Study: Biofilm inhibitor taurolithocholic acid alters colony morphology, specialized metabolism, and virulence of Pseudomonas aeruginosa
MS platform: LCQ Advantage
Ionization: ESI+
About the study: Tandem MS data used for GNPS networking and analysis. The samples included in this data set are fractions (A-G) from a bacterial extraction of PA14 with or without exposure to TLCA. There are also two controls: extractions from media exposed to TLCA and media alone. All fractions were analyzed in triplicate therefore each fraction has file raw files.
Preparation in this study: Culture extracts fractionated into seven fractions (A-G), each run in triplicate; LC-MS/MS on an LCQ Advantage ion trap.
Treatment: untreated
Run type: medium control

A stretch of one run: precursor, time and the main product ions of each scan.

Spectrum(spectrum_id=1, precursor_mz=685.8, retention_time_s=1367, peaks=[
    (355.0, 160),
    (357.9, 69),
    (358.6, 178),
    (359.6, 182),
    (360.4, 73),
    (428.8, 865),
    (429.8, 1000),
    (430.7, 779),
    (444.7, 66),
    (445.7, 109),
    (460.8, 100),
    (651.7, 62),
    (667.5, 114),
    (686.0, 114)
])

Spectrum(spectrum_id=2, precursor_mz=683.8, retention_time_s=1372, peaks=[
    (238.6, 53),
    (252.2, 32),
    (268.8, 32),
    (284.4, 135),
    (298.6, 33),
    (356.8, 36),
    (358.5, 196),
    (371.1, 40),
    (372.4, 35),
    (428.7, 1000),
    (460.1, 43),
    (585.1, 37),
    (665.9, 56),
    (684.0, 90)
])

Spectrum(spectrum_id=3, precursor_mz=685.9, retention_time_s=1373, peaks=[
    (354.8, 97),
    (355.8, 106),
    (356.7, 66),
    (358.1, 108),
    (358.9, 165),
    (359.7, 62),
    (360.5, 91),
    (372.5, 137),
    (386.4, 63),
    (428.8, 697),
    (429.8, 1000),
    (430.8, 549),
    (667.6, 66),
    (685.9, 120)
])

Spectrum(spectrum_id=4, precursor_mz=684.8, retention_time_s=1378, peaks=[
    (238.3, 23),
    (325.1, 23),
    (354.9, 112),
    (358.5, 133),
    (359.6, 57),
    (386.5, 49),
    (428.8, 1000),
    (429.7, 256),
    (444.7, 35),
    (460.5, 55),
    (461.5, 27),
    (650.5, 42),
    (666.7, 46),
    (683.2, 61)
])

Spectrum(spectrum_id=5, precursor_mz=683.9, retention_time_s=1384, peaks=[
    (281.1, 21),
    (284.4, 35),
    (298.5, 52),
    (354.7, 100),
    (357.4, 59),
    (358.4, 442),
    (371.1, 32),
    (372.3, 112),
    (418.7, 28),
    (428.7, 1000),
    (443.5, 27),
    (444.9, 80),
    (459.9, 42),
    (683.8, 219)
])

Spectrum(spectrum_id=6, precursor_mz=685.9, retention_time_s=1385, peaks=[
    (355.7, 96),
    (356.8, 68),
    (358.4, 307),
    (359.4, 147),
    (360.5, 87),
    (372.5, 93),
    (428.7, 553),
    (429.7, 1000),
    (430.7, 661),
    (461.5, 57),
    (462.5, 75),
    (667.7, 58),
    (684.0, 53),
    (685.9, 212)
])

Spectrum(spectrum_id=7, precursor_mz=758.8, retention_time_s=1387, peaks=[
    (266.7, 79),
    (280.8, 217),
    (282.5, 61),
    (297.8, 58),
    (298.5, 892),
    (299.4, 192),
    (312.6, 141),
    (358.5, 111),
    (414.8, 109),
    (428.7, 468),
    (502.7, 1000),
    (503.6, 207),
    (534.2, 58),
    (740.5, 137)
])

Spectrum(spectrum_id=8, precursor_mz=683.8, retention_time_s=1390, peaks=[
    (224.5, 23),
    (238.2, 25),
    (252.5, 22),
    (283.7, 24),
    (284.3, 25),
    (354.9, 55),
    (358.3, 238),
    (372.3, 102),
    (386.6, 21),
    (428.7, 1000),
    (444.8, 64),
    (460.3, 35),
    (460.9, 22),
    (683.9, 41)
])

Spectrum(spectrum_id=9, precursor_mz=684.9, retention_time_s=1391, peaks=[
    (284.7, 33),
    (354.8, 52),
    (355.8, 46),
    (358.3, 160),
    (359.4, 65),
    (370.8, 51),
    (386.4, 45),
    (428.8, 1000),
    (429.8, 306),
    (444.7, 53),
    (447.4, 34),
    (460.6, 40),
    (666.5, 74),
    (684.8, 96)
])

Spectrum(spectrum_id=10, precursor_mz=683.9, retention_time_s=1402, peaks=[
    (284.2, 38),
    (298.5, 40),
    (322.9, 35),
    (340.8, 36),
    (354.8, 143),
    (355.8, 40),
    (357.8, 100),
    (358.5, 443),
    (372.5, 82),
    (385.7, 43),
    (428.8, 1000),
    (460.2, 81),
    (488.8, 36),
    (684.0, 101)
])

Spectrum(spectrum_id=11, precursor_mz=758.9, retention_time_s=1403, peaks=[
    (266.6, 60),
    (280.8, 113),
    (282.6, 116),
    (298.5, 1000),
    (299.5, 168),
    (312.5, 168),
    (354.8, 54),
    (358.4, 174),
    (359.4, 67),
    (428.7, 545),
    (429.8, 166),
    (502.8, 811),
    (503.7, 254),
    (740.5, 91)
])

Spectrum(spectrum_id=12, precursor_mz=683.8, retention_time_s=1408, peaks=[
    (238.6, 37),
    (255.0, 35),
    (298.3, 53),
    (354.6, 127),
    (356.2, 24),
    (358.3, 305),
    (372.5, 48),
    (428.7, 1000),
    (444.6, 59),
    (459.6, 39),
    (460.5, 28),
    (650.7, 27),
    (666.7, 38),
    (683.9, 39)
])

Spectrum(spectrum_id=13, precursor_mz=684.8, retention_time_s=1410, peaks=[
    (298.9, 28),
    (354.8, 146),
    (358.4, 186),
    (359.5, 57),
    (370.9, 26),
    (372.5, 37),
    (386.2, 33),
    (428.7, 1000),
    (429.8, 355),
    (444.6, 53),
    (446.5, 20),
    (460.5, 103),
    (666.5, 43),
    (684.9, 75)
])

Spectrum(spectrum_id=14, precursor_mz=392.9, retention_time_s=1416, peaks=[
    (148.9, 607),
    (149.9, 264),
    (150.9, 92),
    (163.6, 43),
    (166.6, 141),
    (167.7, 116),
    (181.8, 49),
    (260.3, 339),
    (261.4, 561),
    (262.5, 73),
    (278.7, 364),
    (279.7, 1000),
    (280.7, 73),
    (391.3, 90)
])

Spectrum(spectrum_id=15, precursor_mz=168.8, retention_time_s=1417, peaks=[
    (80.6, 20),
    (85.7, 25),
    (108.7, 1000),
    (122.7, 48),
    (132.7, 24),
    (136.6, 21),
    (140.8, 155),
    (148.0, 27),
    (149.3, 40),
    (150.0, 25),
    (150.6, 432),
    (168.8, 633)
])

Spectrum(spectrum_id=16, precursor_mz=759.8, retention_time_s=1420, peaks=[
    (266.7, 111),
    (280.8, 146),
    (298.5, 1000),
    (299.5, 378),
    (300.5, 169),
    (312.5, 195),
    (358.7, 138),
    (428.8, 295),
    (429.7, 377),
    (430.7, 173),
    (502.8, 439),
    (503.8, 613),
    (504.6, 172),
    (741.7, 98)
])

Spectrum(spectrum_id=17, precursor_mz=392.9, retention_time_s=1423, peaks=[
    (112.4, 36),
    (113.2, 36),
    (148.9, 595),
    (149.9, 422),
    (150.9, 40),
    (162.7, 27),
    (166.6, 189),
    (167.7, 93),
    (168.6, 46),
    (260.3, 365),
    (261.4, 425),
    (278.7, 694),
    (279.6, 1000),
    (280.6, 60)
])

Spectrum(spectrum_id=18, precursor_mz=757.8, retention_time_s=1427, peaks=[
    (266.8, 127),
    (280.7, 64),
    (282.4, 47),
    (298.4, 1000),
    (312.5, 292),
    (356.2, 67),
    (358.4, 203),
    (372.8, 76),
    (414.8, 165),
    (428.8, 446),
    (460.2, 81),
    (502.7, 776),
    (534.3, 48),
    (758.0, 98)
])

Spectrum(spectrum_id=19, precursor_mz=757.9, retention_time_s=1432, peaks=[
    (266.8, 68),
    (280.8, 152),
    (282.6, 56),
    (296.4, 57),
    (297.7, 101),
    (298.5, 1000),
    (312.5, 287),
    (354.6, 53),
    (358.3, 254),
    (372.4, 90),
    (414.9, 92),
    (428.8, 435),
    (502.6, 595),
    (534.3, 59)
])

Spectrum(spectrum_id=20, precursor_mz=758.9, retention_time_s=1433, peaks=[
    (280.8, 142),
    (298.5, 1000),
    (299.5, 120),
    (312.6, 114),
    (313.5, 70),
    (354.8, 74),
    (358.5, 148),
    (428.7, 425),
    (429.8, 136),
    (502.7, 867),
    (503.8, 286),
    (535.0, 73),
    (740.6, 85),
    (757.1, 70)
])

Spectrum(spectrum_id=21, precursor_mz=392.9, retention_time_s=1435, peaks=[
    (112.4, 92),
    (148.8, 602),
    (149.8, 446),
    (150.9, 45),
    (163.3, 66),
    (166.6, 465),
    (167.6, 122),
    (180.5, 84),
    (181.6, 31),
    (260.5, 498),
    (261.5, 742),
    (278.6, 601),
    (279.7, 1000),
    (280.7, 91)
])

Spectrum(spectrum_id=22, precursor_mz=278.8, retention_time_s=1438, peaks=[
    (148.8, 123),
    (162.8, 23),
    (166.7, 254),
    (180.3, 70),
    (203.8, 34),
    (204.5, 1000),
    (218.8, 40),
    (260.0, 34),
    (260.8, 39),
    (279.0, 78)
])

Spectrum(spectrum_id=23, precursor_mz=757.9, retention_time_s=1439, peaks=[
    (266.7, 110),
    (280.8, 79),
    (282.6, 220),
    (297.8, 199),
    (298.6, 1000),
    (311.7, 93),
    (312.5, 151),
    (358.5, 231),
    (372.3, 83),
    (414.7, 200),
    (428.7, 485),
    (459.4, 112),
    (502.7, 651),
    (534.6, 91)
])

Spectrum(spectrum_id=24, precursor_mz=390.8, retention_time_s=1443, peaks=[
    (112.6, 37),
    (148.9, 1000),
    (162.9, 44),
    (166.6, 483),
    (180.6, 64),
    (260.4, 346),
    (278.0, 24),
    (278.6, 900)
])

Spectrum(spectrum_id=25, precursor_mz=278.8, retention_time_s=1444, peaks=[
    (148.8, 193),
    (166.6, 277),
    (190.7, 88),
    (200.8, 35),
    (203.2, 151),
    (204.5, 1000),
    (206.7, 29),
    (220.7, 42),
    (222.7, 36),
    (246.9, 37),
    (257.3, 51),
    (259.9, 82),
    (260.6, 127),
    (279.0, 54)
])

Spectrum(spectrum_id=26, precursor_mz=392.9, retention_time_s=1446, peaks=[
    (113.3, 46),
    (148.8, 561),
    (149.8, 406),
    (162.8, 33),
    (166.6, 312),
    (167.7, 152),
    (180.5, 88),
    (259.7, 95),
    (260.7, 324),
    (261.4, 506),
    (262.6, 67),
    (278.7, 354),
    (279.7, 1000),
    (280.7, 119)
])

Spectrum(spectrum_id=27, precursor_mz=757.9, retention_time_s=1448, peaks=[
    (266.7, 68),
    (282.3, 169),
    (298.4, 1000),
    (312.6, 255),
    (354.8, 116),
    (358.4, 271),
    (372.4, 60),
    (386.2, 80),
    (414.8, 54),
    (428.7, 518),
    (502.6, 878),
    (534.3, 69),
    (740.6, 67),
    (758.1, 91)
])

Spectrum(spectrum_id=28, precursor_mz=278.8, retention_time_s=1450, peaks=[
    (122.8, 59),
    (148.8, 148),
    (166.7, 338),
    (180.5, 31),
    (202.0, 20),
    (203.0, 38),
    (203.8, 95),
    (204.6, 1000),
    (250.8, 25),
    (261.1, 39),
    (278.7, 85)
])

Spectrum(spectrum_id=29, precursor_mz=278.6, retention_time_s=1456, peaks=[
    (96.5, 32),
    (126.5, 30),
    (148.9, 305),
    (160.9, 45),
    (166.5, 194),
    (180.5, 25),
    (203.4, 78),
    (204.6, 1000),
    (218.8, 42),
    (222.5, 43),
    (242.5, 66),
    (245.9, 92),
    (260.6, 184),
    (278.8, 239)
])

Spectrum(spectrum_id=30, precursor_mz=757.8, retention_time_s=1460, peaks=[
    (264.7, 85),
    (266.7, 102),
    (280.8, 117),
    (297.0, 144),
    (298.4, 1000),
    (312.4, 176),
    (354.7, 87),
    (358.5, 169),
    (372.4, 53),
    (414.8, 315),
    (428.7, 493),
    (446.2, 120),
    (502.6, 729),
    (757.7, 44)
])

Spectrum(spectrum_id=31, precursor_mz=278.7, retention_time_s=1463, peaks=[
    (144.4, 32),
    (147.0, 42),
    (148.8, 149),
    (166.5, 222),
    (180.7, 62),
    (200.9, 27),
    (202.3, 53),
    (203.5, 42),
    (204.5, 1000),
    (219.8, 49),
    (228.5, 35),
    (251.1, 30),
    (260.7, 67),
    (278.8, 94)
])

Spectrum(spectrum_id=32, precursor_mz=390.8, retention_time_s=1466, peaks=[
    (112.4, 50),
    (148.8, 1000),
    (162.8, 66),
    (166.6, 562),
    (180.7, 49),
    (259.5, 39),
    (260.4, 164),
    (277.9, 81),
    (278.6, 840)
])

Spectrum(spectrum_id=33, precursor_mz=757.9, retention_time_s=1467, peaks=[
    (266.7, 84),
    (280.8, 41),
    (282.5, 71),
    (298.4, 1000),
    (312.6, 216),
    (354.7, 53),
    (358.4, 286),
    (372.5, 55),
    (414.7, 72),
    (428.8, 462),
    (432.6, 76),
    (460.1, 45),
    (502.7, 784),
    (534.7, 44)
])

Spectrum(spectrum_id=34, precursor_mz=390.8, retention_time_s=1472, peaks=[
    (112.6, 46),
    (148.9, 1000),
    (162.9, 69),
    (166.6, 445),
    (180.6, 61),
    (259.5, 43),
    (260.4, 280),
    (278.6, 814)
])

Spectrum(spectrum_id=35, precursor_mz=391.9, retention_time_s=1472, peaks=[
    (112.5, 40),
    (148.8, 746),
    (149.7, 22),
    (166.0, 27),
    (166.7, 268),
    (180.6, 48),
    (258.8, 34),
    (259.9, 184),
    (260.5, 443),
    (277.6, 30),
    (278.6, 1000),
    (279.7, 46)
])

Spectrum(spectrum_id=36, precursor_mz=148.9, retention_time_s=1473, peaks=[
    (59.9, 29),
    (72.8, 36),
    (80.7, 31),
    (84.4, 23),
    (100.1, 21),
    (104.8, 73),
    (116.6, 123),
    (120.9, 22),
    (121.6, 22),
    (132.7, 43),
    (134.3, 73),
    (138.3, 19),
    (147.2, 38),
    (148.8, 1000)
])

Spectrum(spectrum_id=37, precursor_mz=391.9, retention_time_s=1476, peaks=[
    (112.5, 50),
    (148.9, 530),
    (162.9, 35),
    (166.7, 266),
    (180.6, 28),
    (259.2, 50),
    (260.4, 503),
    (278.6, 1000),
    (279.7, 21)
])

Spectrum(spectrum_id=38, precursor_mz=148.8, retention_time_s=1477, peaks=[
    (100.9, 30),
    (103.6, 17),
    (104.9, 65),
    (116.3, 92),
    (121.8, 34),
    (129.6, 43),
    (130.6, 73),
    (132.9, 23),
    (134.3, 31),
    (148.8, 1000)
])

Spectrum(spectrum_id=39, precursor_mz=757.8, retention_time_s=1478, peaks=[
    (266.7, 150),
    (281.0, 94),
    (298.4, 862),
    (312.4, 258),
    (325.1, 146),
    (344.6, 120),
    (354.7, 131),
    (358.3, 353),
    (372.6, 100),
    (386.5, 172),
    (414.9, 96),
    (428.7, 468),
    (502.7, 1000),
    (520.3, 109)
])

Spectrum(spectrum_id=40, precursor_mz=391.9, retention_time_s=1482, peaks=[
    (112.4, 68),
    (148.8, 692),
    (162.8, 43),
    (166.6, 231),
    (180.6, 42),
    (258.8, 33),
    (259.6, 26),
    (260.4, 554),
    (278.6, 1000)
])

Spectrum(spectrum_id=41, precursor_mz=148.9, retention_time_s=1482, peaks=[
    (85.7, 11),
    (87.1, 13),
    (88.7, 27),
    (104.8, 60),
    (107.0, 75),
    (116.4, 35),
    (119.6, 21),
    (130.0, 54),
    (130.8, 60),
    (134.2, 12),
    (148.8, 1000)
])

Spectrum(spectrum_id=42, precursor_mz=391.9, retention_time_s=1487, peaks=[
    (112.6, 87),
    (148.9, 664),
    (162.9, 23),
    (166.7, 330),
    (180.6, 32),
    (258.6, 45),
    (259.5, 98),
    (260.5, 533),
    (277.8, 24),
    (278.6, 1000)
])

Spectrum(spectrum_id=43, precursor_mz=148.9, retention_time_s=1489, peaks=[
    (61.5, 38),
    (72.8, 93),
    (85.8, 25),
    (104.2, 23),
    (105.0, 79),
    (116.4, 51),
    (120.7, 26),
    (130.4, 82),
    (131.9, 28),
    (134.5, 127),
    (148.9, 1000)
])

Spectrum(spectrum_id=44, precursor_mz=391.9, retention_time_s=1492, peaks=[
    (112.6, 81),
    (148.9, 573),
    (162.8, 42),
    (166.7, 292),
    (180.4, 35),
    (259.3, 54),
    (260.4, 547),
    (278.6, 1000),
    (279.7, 35)
])

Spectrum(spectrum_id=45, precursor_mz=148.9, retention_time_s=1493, peaks=[
    (75.7, 14),
    (86.6, 20),
    (105.1, 69),
    (116.5, 146),
    (120.7, 22),
    (129.8, 29),
    (130.7, 42),
    (148.8, 1000)
])

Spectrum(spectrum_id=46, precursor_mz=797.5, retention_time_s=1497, peaks=[
    (750.8, 249),
    (781.8, 752),
    (795.9, 352),
    (797.1, 1000)
])

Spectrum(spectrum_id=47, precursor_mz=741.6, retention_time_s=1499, peaks=[
    (512.9, 307),
    (552.0, 78),
    (583.4, 154),
    (660.4, 323),
    (727.9, 41),
    (741.3, 1000)
])

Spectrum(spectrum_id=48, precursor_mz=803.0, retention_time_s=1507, peaks=[
    (379.1, 647),
    (394.7, 715),
    (412.9, 1000),
    (549.2, 74),
    (592.8, 533),
    (689.9, 891),
    (741.6, 159),
    (784.9, 670)
])

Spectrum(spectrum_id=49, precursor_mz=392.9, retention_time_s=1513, peaks=[
    (113.5, 92),
    (148.9, 902),
    (149.9, 408),
    (150.9, 47),
    (162.8, 65),
    (166.6, 542),
    (167.6, 314),
    (180.7, 112),
    (259.6, 129),
    (260.4, 740),
    (261.4, 716),
    (278.8, 989),
    (279.7, 1000),
    (280.7, 170)
])

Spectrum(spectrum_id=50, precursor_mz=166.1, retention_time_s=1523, peaks=[
    (108.7, 50),
    (119.8, 132),
    (122.7, 49),
    (133.4, 17),
    (134.6, 16),
    (138.7, 60),
    (147.8, 190),
    (148.7, 447),
    (165.8, 1000)
])

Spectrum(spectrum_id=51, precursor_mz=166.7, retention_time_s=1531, peaks=[
    (69.4, 28),
    (104.1, 21),
    (104.8, 37),
    (110.8, 38),
    (130.6, 23),
    (139.0, 52),
    (141.8, 29),
    (147.2, 29),
    (148.7, 376),
    (152.4, 86),
    (166.8, 1000)
])

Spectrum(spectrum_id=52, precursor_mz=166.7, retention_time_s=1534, peaks=[
    (55.6, 28),
    (59.8, 40),
    (97.6, 24),
    (106.7, 24),
    (109.7, 38),
    (119.8, 25),
    (121.1, 64),
    (134.2, 47),
    (134.8, 24),
    (148.7, 220),
    (152.6, 59),
    (154.6, 54),
    (166.8, 1000)
])

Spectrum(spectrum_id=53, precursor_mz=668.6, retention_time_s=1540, peaks=[
    (443.7, 253),
    (635.8, 1000),
    (639.7, 377),
    (650.7, 167),
    (668.2, 938)
])

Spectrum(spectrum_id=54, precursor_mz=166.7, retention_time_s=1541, peaks=[
    (108.8, 23),
    (119.6, 175),
    (120.7, 77),
    (134.9, 30),
    (138.9, 93),
    (139.8, 21),
    (148.7, 290),
    (152.6, 20),
    (166.8, 1000)
])

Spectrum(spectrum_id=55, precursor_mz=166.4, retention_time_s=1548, peaks=[
    (75.7, 59),
    (119.9, 844),
    (120.8, 222),
    (122.7, 112),
    (125.0, 67),
    (138.9, 185),
    (148.8, 1000),
    (149.6, 70),
    (152.6, 95),
    (164.8, 76),
    (166.8, 938)
])

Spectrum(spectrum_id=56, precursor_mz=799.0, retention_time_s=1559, peaks=[
    (285.8, 978),
    (413.2, 862),
    (419.5, 388),
    (520.9, 834),
    (641.2, 849),
    (685.1, 723),
    (781.0, 1000),
    (799.0, 847)
])

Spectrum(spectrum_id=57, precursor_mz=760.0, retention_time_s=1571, peaks=[
    (280.9, 255),
    (297.6, 180),
    (298.5, 1000),
    (299.5, 289),
    (300.5, 306),
    (312.5, 322),
    (313.6, 184),
    (428.9, 458),
    (429.8, 380),
    (430.8, 260),
    (502.7, 641),
    (503.7, 921),
    (504.7, 689),
    (741.7, 260)
])

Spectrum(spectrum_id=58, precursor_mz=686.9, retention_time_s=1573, peaks=[
    (269.8, 43),
    (284.5, 63),
    (299.3, 40),
    (300.7, 43),
    (354.6, 91),
    (359.6, 80),
    (360.5, 94),
    (361.6, 63),
    (428.7, 533),
    (429.7, 567),
    (430.8, 1000),
    (431.7, 175),
    (685.2, 262),
    (686.9, 56)
])

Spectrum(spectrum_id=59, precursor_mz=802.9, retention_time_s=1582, peaks=[
    (345.1, 180),
    (412.9, 967),
    (456.4, 904),
    (495.1, 304),
    (558.1, 869),
    (609.5, 35),
    (628.3, 183),
    (653.8, 299),
    (660.2, 168),
    (676.5, 669),
    (689.6, 1000),
    (714.2, 154),
    (750.7, 679),
    (802.8, 266)
])

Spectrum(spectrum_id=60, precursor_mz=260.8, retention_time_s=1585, peaks=[
    (131.8, 121),
    (140.6, 52),
    (174.3, 38),
    (214.9, 45),
    (215.9, 54),
    (226.0, 67),
    (232.0, 77),
    (233.1, 116),
    (240.8, 57),
    (241.8, 76),
    (242.8, 281),
    (243.5, 37),
    (259.1, 136),
    (260.9, 1000)
])

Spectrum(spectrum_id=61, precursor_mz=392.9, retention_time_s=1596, peaks=[
    (112.5, 71),
    (113.4, 41),
    (148.9, 638),
    (149.9, 324),
    (166.7, 341),
    (167.7, 169),
    (180.6, 50),
    (259.8, 109),
    (260.6, 406),
    (261.5, 488),
    (262.2, 49),
    (278.7, 639),
    (279.7, 1000),
    (280.7, 62)
])

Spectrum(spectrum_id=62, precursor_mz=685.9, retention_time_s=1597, peaks=[
    (354.7, 167),
    (356.9, 103),
    (358.4, 203),
    (359.4, 95),
    (360.4, 129),
    (372.7, 106),
    (388.7, 128),
    (428.8, 784),
    (429.8, 945),
    (430.8, 1000),
    (460.0, 113),
    (461.1, 202),
    (462.5, 105),
    (685.8, 223)
])

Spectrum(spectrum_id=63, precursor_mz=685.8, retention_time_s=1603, peaks=[
    (355.7, 62),
    (358.6, 161),
    (359.4, 90),
    (360.4, 99),
    (374.6, 61),
    (387.3, 52),
    (428.8, 657),
    (429.8, 1000),
    (430.8, 547),
    (445.8, 83),
    (458.8, 70),
    (461.3, 115),
    (667.6, 60),
    (685.9, 144)
])

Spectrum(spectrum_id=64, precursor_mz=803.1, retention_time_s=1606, peaks=[
    (412.8, 1000),
    (413.5, 24),
    (430.2, 78),
    (507.2, 154),
    (655.7, 151),
    (689.8, 535),
    (787.2, 43),
    (803.2, 288)
])

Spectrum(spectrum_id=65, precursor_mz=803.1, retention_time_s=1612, peaks=[
    (413.0, 1000),
    (435.3, 24),
    (587.2, 36),
    (646.4, 49),
    (675.8, 33),
    (689.5, 149),
    (727.1, 53),
    (769.6, 20),
    (803.2, 88)
])

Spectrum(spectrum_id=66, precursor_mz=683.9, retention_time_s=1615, peaks=[
    (268.8, 51),
    (354.8, 113),
    (358.4, 228),
    (372.5, 48),
    (386.5, 25),
    (428.0, 44),
    (428.7, 1000),
    (444.6, 34),
    (459.7, 28),
    (460.5, 59),
    (683.8, 76)
])

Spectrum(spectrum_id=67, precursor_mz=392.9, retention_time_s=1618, peaks=[
    (112.6, 68),
    (148.9, 588),
    (149.9, 454),
    (162.9, 53),
    (166.6, 235),
    (167.7, 136),
    (168.5, 69),
    (181.7, 50),
    (259.9, 138),
    (260.6, 285),
    (261.5, 517),
    (278.5, 523),
    (279.6, 1000),
    (280.7, 58)
])

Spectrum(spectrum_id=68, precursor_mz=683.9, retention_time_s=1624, peaks=[
    (238.6, 47),
    (284.5, 38),
    (298.5, 25),
    (354.8, 173),
    (356.3, 28),
    (358.3, 262),
    (370.8, 34),
    (372.4, 55),
    (386.5, 52),
    (428.1, 54),
    (428.8, 1000),
    (444.4, 26),
    (460.3, 126),
    (683.9, 56)
])

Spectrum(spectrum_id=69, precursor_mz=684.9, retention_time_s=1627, peaks=[
    (298.9, 41),
    (354.9, 108),
    (355.7, 53),
    (358.5, 222),
    (359.4, 93),
    (370.6, 36),
    (372.5, 81),
    (373.4, 34),
    (428.7, 1000),
    (429.7, 439),
    (445.7, 33),
    (460.4, 35),
    (666.7, 91),
    (684.9, 75)
])

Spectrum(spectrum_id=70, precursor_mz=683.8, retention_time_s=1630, peaks=[
    (294.6, 49),
    (298.5, 26),
    (312.3, 20),
    (354.8, 137),
    (358.4, 211),
    (372.5, 52),
    (428.7, 1000),
    (444.3, 23),
    (460.3, 76),
    (683.9, 102)
])

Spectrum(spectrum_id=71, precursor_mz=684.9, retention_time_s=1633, peaks=[
    (354.8, 139),
    (355.8, 74),
    (358.3, 195),
    (359.5, 108),
    (372.4, 83),
    (373.5, 41),
    (386.5, 46),
    (428.8, 1000),
    (429.7, 551),
    (444.1, 59),
    (459.3, 48),
    (460.5, 58),
    (683.2, 56),
    (684.8, 79)
])

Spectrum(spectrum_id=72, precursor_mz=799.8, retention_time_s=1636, peaks=[
    (408.7, 371),
    (442.4, 132),
    (491.1, 182),
    (493.2, 166),
    (539.9, 149),
    (571.2, 409),
    (602.8, 331),
    (645.3, 229),
    (687.3, 391),
    (714.2, 81),
    (740.0, 118),
    (754.0, 141),
    (763.0, 282),
    (800.0, 1000)
])

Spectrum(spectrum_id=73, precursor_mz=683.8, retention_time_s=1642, peaks=[
    (238.1, 94),
    (268.7, 70),
    (284.7, 73),
    (354.9, 119),
    (358.4, 244),
    (372.2, 98),
    (386.8, 49),
    (388.2, 69),
    (428.8, 1000),
    (444.7, 80),
    (460.6, 110),
    (521.9, 48),
    (650.7, 104),
    (683.8, 116)
])

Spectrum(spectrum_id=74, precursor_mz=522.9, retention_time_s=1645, peaks=[
    (236.9, 49),
    (316.3, 75),
    (350.7, 79),
    (351.6, 41),
    (352.4, 44),
    (374.8, 44),
    (377.1, 61),
    (390.7, 1000),
    (409.8, 179),
    (410.7, 125),
    (490.3, 41),
    (491.3, 55),
    (504.9, 127),
    (522.8, 274)
])

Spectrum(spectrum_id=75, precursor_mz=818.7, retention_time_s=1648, peaks=[
    (310.5, 587),
    (354.1, 383),
    (375.6, 203),
    (458.3, 469),
    (466.1, 324),
    (491.5, 1000),
    (561.9, 177),
    (595.3, 302),
    (637.9, 358),
    (698.8, 288),
    (701.8, 317),
    (750.6, 446),
    (788.7, 396),
    (818.7, 701)
])

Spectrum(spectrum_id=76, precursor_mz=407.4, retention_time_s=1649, peaks=[
    (147.0, 181),
    (169.6, 281),
    (182.3, 468),
    (278.6, 787),
    (310.5, 327),
    (344.6, 411),
    (361.7, 132),
    (371.9, 135),
    (374.0, 220),
    (389.1, 749),
    (390.1, 1000),
    (392.7, 181),
    (405.3, 472),
    (407.0, 658)
])

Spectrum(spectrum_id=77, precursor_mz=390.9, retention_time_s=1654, peaks=[
    (112.6, 60),
    (148.9, 1000),
    (162.9, 55),
    (166.6, 508),
    (180.6, 63),
    (259.7, 60),
    (260.4, 209),
    (277.6, 20),
    (278.6, 970)
])

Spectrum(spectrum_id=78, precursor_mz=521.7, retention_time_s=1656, peaks=[
    (223.0, 88),
    (239.6, 47),
    (253.5, 60),
    (297.4, 32),
    (300.4, 35),
    (313.5, 105),
    (365.8, 74),
    (390.2, 107),
    (395.6, 191),
    (404.8, 41),
    (409.6, 1000),
    (450.5, 39),
    (504.3, 168),
    (505.1, 203)
])

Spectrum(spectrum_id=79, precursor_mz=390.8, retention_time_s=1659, peaks=[
    (112.5, 45),
    (148.9, 1000),
    (162.9, 31),
    (166.7, 446),
    (180.6, 51),
    (260.4, 263),
    (277.9, 33),
    (278.6, 749)
])

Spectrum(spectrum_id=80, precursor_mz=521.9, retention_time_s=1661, peaks=[
    (203.3, 45),
    (278.6, 75),
    (319.9, 76),
    (390.8, 1000),
    (392.8, 141),
    (395.6, 156),
    (409.7, 743),
    (410.7, 54),
    (467.0, 104),
    (468.3, 46),
    (489.5, 41),
    (505.8, 104),
    (509.9, 52),
    (521.8, 176)
])

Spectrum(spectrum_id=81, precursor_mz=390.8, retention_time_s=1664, peaks=[
    (112.6, 62),
    (148.9, 1000),
    (162.9, 52),
    (166.7, 395),
    (180.6, 82),
    (259.6, 34),
    (260.4, 199),
    (278.6, 863)
])

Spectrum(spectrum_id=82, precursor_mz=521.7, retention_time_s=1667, peaks=[
    (224.4, 96),
    (298.5, 139),
    (299.7, 93),
    (319.5, 104),
    (324.8, 92),
    (333.6, 98),
    (348.1, 133),
    (390.6, 142),
    (395.3, 165),
    (407.1, 83),
    (409.7, 1000),
    (485.9, 101),
    (505.8, 103),
    (521.9, 283)
])

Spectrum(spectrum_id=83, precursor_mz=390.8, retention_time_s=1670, peaks=[
    (112.7, 24),
    (148.9, 1000),
    (162.9, 61),
    (166.6, 513),
    (180.7, 45),
    (259.6, 35),
    (260.4, 230),
    (277.9, 26),
    (278.6, 823)
])

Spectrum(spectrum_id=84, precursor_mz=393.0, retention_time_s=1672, peaks=[
    (112.3, 61),
    (148.8, 582),
    (149.8, 356),
    (150.8, 108),
    (163.8, 40),
    (166.6, 289),
    (167.6, 106),
    (260.1, 214),
    (260.8, 146),
    (261.5, 522),
    (262.6, 44),
    (278.6, 644),
    (279.7, 1000),
    (280.7, 120)
])

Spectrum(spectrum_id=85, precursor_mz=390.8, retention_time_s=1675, peaks=[
    (111.9, 34),
    (112.6, 29),
    (148.8, 1000),
    (162.9, 37),
    (166.1, 32),
    (166.7, 524),
    (180.5, 33),
    (259.7, 32),
    (260.4, 250),
    (277.8, 20),
    (278.7, 939)
])

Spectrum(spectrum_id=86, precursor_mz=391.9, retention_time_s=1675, peaks=[
    (112.5, 43),
    (148.9, 795),
    (149.9, 31),
    (162.8, 49),
    (166.6, 276),
    (180.6, 51),
    (259.6, 112),
    (260.4, 501),
    (277.8, 22),
    (278.6, 1000),
    (279.6, 30)
])

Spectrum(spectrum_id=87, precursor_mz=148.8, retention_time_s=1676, peaks=[
    (71.7, 16),
    (85.7, 35),
    (101.7, 18),
    (102.3, 34),
    (105.0, 53),
    (105.8, 21),
    (106.8, 14),
    (116.6, 255),
    (128.6, 37),
    (129.5, 35),
    (130.6, 29),
    (133.1, 14),
    (134.2, 72),
    (148.8, 1000)
])

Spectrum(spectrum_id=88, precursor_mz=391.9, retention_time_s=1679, peaks=[
    (112.5, 58),
    (148.8, 763),
    (162.8, 27),
    (166.6, 299),
    (180.5, 53),
    (259.4, 22),
    (260.3, 666),
    (278.6, 1000),
    (279.6, 41)
])

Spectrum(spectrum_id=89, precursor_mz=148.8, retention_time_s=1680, peaks=[
    (72.8, 75),
    (85.9, 28),
    (115.7, 71),
    (116.5, 235),
    (120.9, 45),
    (134.4, 72),
    (148.8, 1000)
])

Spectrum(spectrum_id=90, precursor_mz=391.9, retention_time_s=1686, peaks=[
    (112.6, 56),
    (148.9, 698),
    (162.9, 38),
    (166.6, 269),
    (180.6, 29),
    (259.3, 84),
    (260.4, 485),
    (278.6, 1000)
])

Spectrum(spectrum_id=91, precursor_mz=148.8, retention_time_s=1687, peaks=[
    (58.6, 27),
    (72.8, 38),
    (103.7, 29),
    (115.4, 18),
    (116.4, 38),
    (119.7, 76),
    (130.7, 89),
    (132.7, 33),
    (148.8, 1000)
])
